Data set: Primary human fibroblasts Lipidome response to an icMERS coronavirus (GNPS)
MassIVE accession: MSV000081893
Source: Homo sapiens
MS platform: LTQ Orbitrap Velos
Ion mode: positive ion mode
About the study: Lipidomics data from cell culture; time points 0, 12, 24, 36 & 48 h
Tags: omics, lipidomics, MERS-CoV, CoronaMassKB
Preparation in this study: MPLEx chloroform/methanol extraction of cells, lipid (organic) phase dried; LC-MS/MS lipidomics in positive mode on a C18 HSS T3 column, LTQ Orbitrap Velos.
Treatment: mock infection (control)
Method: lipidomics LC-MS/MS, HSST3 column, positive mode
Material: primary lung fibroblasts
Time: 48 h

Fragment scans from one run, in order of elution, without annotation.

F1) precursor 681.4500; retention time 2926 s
184.0729 7; 250.2522 9; 251.2561 5; 262.2523 100; 263.2558 55; 280.2625 9; 281.2670 5; 500.4829 4; 501.4847 7; 503.5013 5; 513.2643 4; 519.4944 7; 569.3294 9; 625.3909 7

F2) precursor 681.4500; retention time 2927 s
262.2538 12; 263.2213 4; 500.5470 14; 501.5552 9; 518.5667 4; 519.6069 3; 568.4545 7; 569.3926 15; 609.4802 4; 623.7630 3; 624.5379 24; 625.4578 100; 626.1606 6; 663.6375 3

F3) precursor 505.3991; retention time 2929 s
193.2385 3; 283.1117 5; 393.4221 5; 403.4706 4; 415.3711 3; 417.3051 4; 431.4964 5; 445.4868 13; 447.5119 8; 449.4454 9; 463.4986 3; 473.6504 4; 487.5760 100; 496.9682 8

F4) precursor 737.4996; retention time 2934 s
184.0800 16; 389.4463 6; 483.3942 8; 552.6349 77; 554.5881 7; 596.6149 63; 609.6627 6; 661.5826 10; 677.5272 8; 678.6356 100; 679.7003 8; 718.6919 5; 719.6770 14; 720.7339 9

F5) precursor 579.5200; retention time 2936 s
239.1891 42; 240.2225 40; 247.2890 20; 248.2572 16; 265.2457 89; 266.2293 100; 267.2433 14; 321.2510 21; 322.2972 29; 323.2404 12; 504.5693 31; 560.5995 14; 561.6230 29; 562.6270 15

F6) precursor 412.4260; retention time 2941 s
282.3473 6; 300.3415 36; 301.1897 22; 354.4323 4; 355.4116 3; 366.4435 9; 367.4007 16; 368.3907 4; 370.4153 6; 377.3971 7; 382.4218 4; 384.4121 7; 394.4472 100; 395.4363 26

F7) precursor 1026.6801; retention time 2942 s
227.2380 19; 228.2277 14; 255.2163 14; 309.3030 15; 497.5452 10; 521.6446 11; 522.6392 28; 680.4712 8; 684.6998 7; 726.3585 8; 864.7833 13; 915.0439 9; 1008.7461 100; 1009.8198 50

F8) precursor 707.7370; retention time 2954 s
124.9994 2; 184.0728 100; 185.0765 31; 186.0773 20; 187.0808 3; 354.3722 9

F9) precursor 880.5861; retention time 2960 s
184.0437 100; 286.9490 15; 550.5073 5; 611.6956 5; 614.6545 4; 625.6779 26; 702.8362 5; 768.7747 5; 820.7552 12; 822.7727 12; 848.8478 6; 862.0757 7; 862.8694 23; 863.8503 5

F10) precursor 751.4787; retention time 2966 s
184.0979 3; 610.6146 12; 647.5438 21; 703.9381 1; 705.5659 100; 706.3049 3; 733.7904 2

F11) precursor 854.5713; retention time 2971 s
183.9820 100; 526.3295 4; 550.1700 4; 599.5629 12; 754.2864 4; 754.8905 6; 767.6074 5; 794.5422 13; 795.7133 16; 796.7001 5; 818.6686 4; 820.6930 10; 836.6913 41; 837.7531 21

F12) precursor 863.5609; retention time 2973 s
577.6338 52; 581.5019 18; 597.6002 13; 603.6415 34; 651.6627 13; 678.7135 100; 731.8959 16; 732.6465 54; 778.6995 30; 803.6045 14; 805.7228 17; 831.7692 50; 845.6907 35; 846.4973 12

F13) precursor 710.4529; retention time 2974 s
120.9658 9; 164.0077 22; 184.0728 100; 185.0765 22; 186.0765 7; 264.2669 5; 269.2457 3; 309.2779 6; 311.2945 5; 547.4722 14; 569.4525 20; 598.3043 4; 647.4124 6; 667.4280 6

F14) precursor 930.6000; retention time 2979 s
287.0004 28; 297.3477 22; 309.3198 50; 323.3867 20; 483.4126 24; 623.7042 17; 729.6538 14; 818.0422 22; 870.8619 14; 872.7125 33; 895.7823 14; 898.6851 53; 912.6949 100; 913.8516 27

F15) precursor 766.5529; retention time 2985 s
184.0706 16; 375.3890 9; 578.6946 4; 579.7323 12; 580.7166 6; 581.7136 15; 625.6298 68; 647.6284 13; 679.5647 100; 680.3884 5; 707.6741 4; 720.7047 7; 748.5889 21; 749.6445 31

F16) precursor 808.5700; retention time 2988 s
184.0804 100; 185.0844 21; 186.0472 6; 537.4594 6; 621.5665 6; 623.6482 24; 648.5135 4; 649.5674 19; 650.5824 22; 666.6224 4; 678.6713 9; 694.6925 5; 721.6227 5; 762.7841 6

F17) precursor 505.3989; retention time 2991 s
193.0526 4; 270.2814 4; 281.2607 6; 283.2116 5; 324.6568 5; 349.4212 4; 375.2621 3; 417.2833 7; 431.3182 4; 432.5198 6; 459.6909 5; 487.5175 100; 488.4770 11; 497.1406 7

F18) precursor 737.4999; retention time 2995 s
184.1172 8; 479.3283 3; 552.5485 45; 553.4969 3; 596.6183 3; 639.6543 13; 650.5576 5; 677.6519 6; 678.7578 20; 679.5801 100; 680.5977 6; 681.5287 3; 718.6615 5; 719.5675 15

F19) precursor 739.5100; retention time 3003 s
91.0541 3; 95.0853 3; 119.0852 3; 121.1009 3; 133.1013 3; 135.1165 3; 184.0729 65; 185.0765 9; 203.1788 5; 237.2204 4; 311.2571 28; 312.2606 26; 597.4858 6; 598.4894 100

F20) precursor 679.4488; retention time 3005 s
184.0731 8; 185.0766 1; 437.1865 1; 493.2498 20; 495.2651 11; 507.2659 2; 549.3126 91; 551.3281 9; 567.3223 2; 605.3752 100; 607.3911 2; 623.3835 3; 661.4376 40; 679.4465 2

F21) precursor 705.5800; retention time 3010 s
184.0466 100; 185.0352 24; 185.9950 7; 686.6887 7; 687.6582 12

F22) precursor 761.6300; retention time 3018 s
184.0890 100; 185.0075 16; 282.1855 6; 283.2005 7; 432.2357 7; 504.2725 11; 506.2686 12; 575.7817 9; 576.6924 46; 703.7804 8; 729.7910 7; 734.3535 8; 743.9426 13; 744.8071 6

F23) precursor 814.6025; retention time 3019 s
183.9846 29; 283.2144 84; 284.3201 6; 529.6179 5; 627.5771 18; 628.7578 21; 629.6124 100; 673.7227 25; 754.5718 5; 755.6957 18; 756.6437 8; 778.7350 6; 796.7816 29; 797.6630 12

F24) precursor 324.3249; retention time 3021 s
86.1199 3; 95.0951 4; 135.1036 2; 151.1516 2; 163.1860 3; 225.2817 2; 247.2086 2; 264.3330 3; 268.2300 5; 279.2194 2; 282.3540 100; 294.7563 2; 306.3353 37; 307.3462 31

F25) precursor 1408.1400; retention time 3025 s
685.7752 3; 686.7466 3; 687.7944 2; 702.9843 3; 703.7100 63; 704.6687 100; 705.6438 43; 717.6934 2; 718.7549 4; 719.6694 2; 886.0361 3; 886.7950 35; 887.7985 69; 888.7589 36

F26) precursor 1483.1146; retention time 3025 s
685.7534 2; 703.6997 58; 704.7059 30; 717.7313 3; 718.7195 2; 780.7148 94; 781.7015 53; 794.7091 8; 795.7552 5; 905.6881 1; 963.7637 100; 964.7357 66; 965.6023 2; 1425.2720 1

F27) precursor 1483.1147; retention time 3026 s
685.7490 2; 703.7091 50; 717.6837 2; 780.6483 86; 781.3784 2; 794.7015 9; 883.7755 2; 886.8424 1; 904.7374 1; 963.7266 100; 964.7576 2; 1424.3986 1

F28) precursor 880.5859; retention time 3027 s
184.0324 63; 603.6584 9; 614.6376 21; 625.5043 100; 626.5770 6; 804.8219 8; 820.6542 8; 821.6729 16; 822.6169 12; 848.4862 16; 849.2504 6; 851.9177 6; 862.8099 32; 863.8533 15

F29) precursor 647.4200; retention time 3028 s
479.2340 6; 535.2963 55; 591.3586 100; 647.4214 87

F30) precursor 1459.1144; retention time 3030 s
685.6641 2; 702.5011 1; 703.6866 53; 704.5380 2; 717.7040 3; 756.6476 89; 770.6797 8; 859.8516 2; 880.7566 1; 886.7197 1; 937.9823 1; 939.7290 100; 940.4745 4; 1400.2417 1
